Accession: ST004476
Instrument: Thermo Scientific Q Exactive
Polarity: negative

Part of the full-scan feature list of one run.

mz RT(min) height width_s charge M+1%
91.022 1.12 2.0e6 2 - -
524.111 1.12 6.7e5 3 1 44
450.093 1.12 6.3e5 5 - -
695.312 1.12 5.9e5 7 1 41
598.130 1.12 5.6e5 5 1 44
165.041 1.13 2.9e7 5 1 4
149.009 1.13 3.8e6 5 1 3
166.040 1.13 2.8e6 5 1 4
473.282 1.13 2.1e6 4 1 31
388.156 1.13 7.8e5 5 1 27
393.277 1.13 7.8e5 5 1 21
489.277 1.13 6.6e5 5 1 37
417.322 1.14 4.7e7 5 1 24
313.078 1.14 3.1e7 5 1 6
314.078 1.14 5.8e6 5 1 8
91.022 1.14 3.1e6 3 - -
365.246 1.14 2.8e6 5 1 19
375.275 1.14 2.5e6 5 1 21
420.296 1.14 1.7e6 5 1 21
387.097 1.14 1.6e6 5 1 22
93.001 1.14 1.5e6 5 - -
389.536 1.14 1.1e6 5 1 23
389.043 1.14 9.7e5 5 2 77
433.066 1.14 8.8e5 5 1 23
403.306 1.14 8.1e5 5 1 28
415.306 1.14 7.2e5 5 1 31
521.082 1.14 6.6e5 4 1 36
413.291 1.14 4.7e5 5 1 34
389.291 1.15 2.1e8 5 1 23
392.265 1.15 3.4e6 5 1 23
447.064 1.15 2.3e6 5 1 26
371.066 1.15 1.6e6 4 1 21
339.200 1.15 7.9e5 4 - -
233.155 1.15 7.7e5 7 1 16
361.187 1.15 7.5e5 4 - -
389.077 1.15 6.8e5 4 - -
250.145 1.15 6.4e5 8 1 15
473.218 1.16 1.3e7 5 1 29
265.148 1.16 9.1e6 4 1 12
359.048 1.16 2.1e6 5 1 18
